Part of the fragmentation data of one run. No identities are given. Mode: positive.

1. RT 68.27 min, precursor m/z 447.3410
* 99.100; 149
* 141.027; 999
* 289.165; 727
* 307.193; 267
* 391.370; 187
* 415.927; 140
* 429.289; 895
* 430.277; 230
* 431.212; 140
* 436.057; 256

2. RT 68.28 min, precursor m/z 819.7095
* 95.084; 38
* 97.100; 56
* 111.116; 29
* 124.998; 25
* 146.980; 209
* 184.071; 999
* 185.075; 190
* 186.075; 86
* 673.640; 57
* 695.623; 55

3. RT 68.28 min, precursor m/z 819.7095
* 183.944; 112
* 520.543; 61
* 535.728; 83
* 547.661; 77
* 548.597; 65
* 673.763; 768
* 695.695; 999
* 696.647; 91
* 801.794; 137
* 802.861; 320

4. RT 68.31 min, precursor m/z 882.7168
* 184.074; 999
* 319.819; 57
* 490.540; 59
* 603.617; 59
* 741.790; 50
* 823.835; 316
* 839.817; 61
* 864.105; 66
* 864.913; 100
* 871.517; 74

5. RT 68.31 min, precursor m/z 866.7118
* 95.084; 231
* 109.100; 177
* 121.100; 125
* 131.084; 88
* 135.115; 107
* 146.980; 80
* 184.071; 999
* 521.449; 720
* 567.432; 83
* 649.510; 81

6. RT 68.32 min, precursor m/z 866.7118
* 468.947; 89
* 536.885; 94
* 564.623; 92
* 626.836; 85
* 683.714; 109
* 743.578; 113
* 806.733; 240
* 807.736; 999
* 848.788; 317
* 849.895; 113

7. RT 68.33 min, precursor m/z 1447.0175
* 547.438; 411
* 574.453; 371
* 647.681; 386
* 847.391; 522
* 871.530; 387
* 873.617; 533
* 1275.998; 415
* 1318.534; 366
* 1428.399; 999
* 1429.391; 733

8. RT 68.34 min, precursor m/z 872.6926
* 184.006; 999
* 462.480; 87
* 463.199; 93
* 490.417; 110
* 543.481; 104
* 619.577; 121
* 671.513; 153
* 687.744; 490
* 855.020; 81
* 855.797; 130

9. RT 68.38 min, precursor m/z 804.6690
* 184.043; 999
* 184.825; 105
* 487.262; 49
* 519.495; 45
* 608.212; 49
* 622.224; 90
* 627.268; 62
* 769.112; 59
* 786.468; 35
* 796.375; 59

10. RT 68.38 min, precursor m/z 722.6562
* 133.084; 31
* 184.071; 999
* 185.074; 225
* 186.075; 111
* 291.227; 22

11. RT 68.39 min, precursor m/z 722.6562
* 184.109; 526
* 185.062; 228
* 595.435; 160
* 596.500; 369
* 599.592; 195
* 624.504; 302
* 662.401; 232
* 679.568; 228
* 704.677; 380
* 705.501; 999

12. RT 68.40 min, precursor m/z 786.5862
* 184.024; 999
* 474.317; 75
* 502.743; 94
* 504.505; 140
* 522.543; 118
* 530.551; 106
* 542.336; 63
* 645.547; 78
* 743.002; 56
* 770.239; 108

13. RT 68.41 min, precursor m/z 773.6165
* 184.004; 999
* 185.014; 199
* 378.711; 71
* 505.211; 68
* 515.352; 71
* 517.549; 83
* 518.510; 96
* 601.469; 112
* 755.994; 172
* 757.707; 78

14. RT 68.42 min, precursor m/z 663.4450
* 551.371; 163
* 607.414; 999

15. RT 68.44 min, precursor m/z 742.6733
* 184.070; 999
* 467.401; 74
* 468.406; 184
* 469.409; 205
* 496.437; 226
* 497.440; 250
* 524.467; 101
* 525.469; 144
* 537.514; 77
* 683.487; 152

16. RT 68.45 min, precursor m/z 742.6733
* 184.014; 170
* 468.489; 244
* 469.450; 229
* 495.562; 129
* 496.485; 314
* 497.458; 474
* 524.492; 193
* 525.629; 323
* 553.542; 152
* 683.534; 999

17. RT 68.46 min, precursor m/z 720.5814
* 183.973; 999
* 594.440; 28
* 702.644; 34

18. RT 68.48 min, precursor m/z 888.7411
* 370.315; 506
* 419.676; 664
* 604.678; 903
* 632.598; 892
* 661.022; 541
* 727.864; 518
* 829.825; 999
* 830.762; 507
* 845.750; 552
* 870.714; 949

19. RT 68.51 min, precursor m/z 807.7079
* 124.998; 32
* 146.980; 209
* 184.070; 999
* 185.074; 81
* 186.075; 87
* 383.387; 30
* 603.527; 80
* 625.508; 106
* 673.436; 30
* 796.058; 29

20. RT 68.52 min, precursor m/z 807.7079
* 184.118; 306
* 465.379; 264
* 527.464; 403
* 555.474; 586
* 571.490; 426
* 581.678; 255
* 625.551; 382
* 628.800; 647
* 749.633; 999
* 790.768; 604

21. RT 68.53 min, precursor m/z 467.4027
* 95.084; 606
* 97.100; 112
* 109.100; 306
* 123.115; 155
* 137.131; 157
* 155.141; 301
* 183.172; 93
* 211.202; 67
* 239.233; 98
* 467.402; 999

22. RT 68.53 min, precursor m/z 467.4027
* 109.060; 306
* 111.128; 62
* 123.056; 190
* 137.093; 183
* 155.038; 900
* 165.152; 72
* 183.097; 440
* 211.132; 649
* 221.222; 196
* 239.258; 999

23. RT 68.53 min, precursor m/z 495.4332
* 95.084; 999
* 97.100; 208
* 109.100; 676
* 123.115; 283
* 137.131; 83
* 183.172; 98
* 327.073; 98
* 383.136; 206
* 439.197; 203
* 495.432; 188

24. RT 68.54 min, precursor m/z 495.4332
* 109.063; 231
* 123.010; 159
* 137.074; 124
* 165.159; 80
* 183.103; 575
* 193.203; 62
* 211.206; 707
* 239.212; 563
* 439.189; 999
* 440.336; 169

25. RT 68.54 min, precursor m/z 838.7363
* 146.980; 355
* 184.071; 999
* 207.995; 76
* 521.253; 49
* 633.616; 77
* 654.602; 67
* 655.610; 470
* 761.493; 75
* 773.528; 175
* 779.589; 315

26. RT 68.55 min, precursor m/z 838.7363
* 184.101; 68
* 579.557; 80
* 655.636; 139
* 761.648; 91
* 778.767; 63
* 779.693; 999
* 780.564; 123
* 791.700; 69
* 820.536; 60
* 821.956; 107

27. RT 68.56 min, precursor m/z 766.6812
* 95.084; 291
* 109.100; 181
* 155.141; 125
* 265.249; 144
* 467.403; 999
* 493.418; 859
* 495.433; 322
* 521.448; 474
* 549.480; 400
* 577.510; 678

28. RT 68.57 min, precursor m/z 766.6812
* 439.450; 33
* 467.474; 999
* 493.479; 695
* 495.505; 344
* 521.511; 430
* 523.513; 51
* 549.561; 461
* 577.570; 872
* 605.598; 27
* 749.708; 181

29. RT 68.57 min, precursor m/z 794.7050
* 95.084; 147
* 146.979; 114
* 184.071; 999
* 494.421; 302
* 495.424; 263
* 522.451; 154
* 523.455; 190
* 549.475; 85
* 577.503; 99
* 605.533; 111

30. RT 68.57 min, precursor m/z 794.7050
* 493.449; 362
* 494.448; 893
* 495.478; 999
* 522.496; 606
* 523.513; 755
* 549.513; 348
* 576.541; 290
* 577.522; 479
* 605.603; 466
* 777.744; 701

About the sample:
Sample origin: Homo sapiens
Acquired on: LTQ Orbitrap Velos
Sample: extract: MPLEx chloroform/methanol, organic phase (lipids); strain: Calu-3; treatment: mock infection; material: cultured lung cells, lipid extract; method: lipidomics LC-MS/MS, positive mode, C18 column, LTQ Orbitrap Velos; time: 24 h
Dataset: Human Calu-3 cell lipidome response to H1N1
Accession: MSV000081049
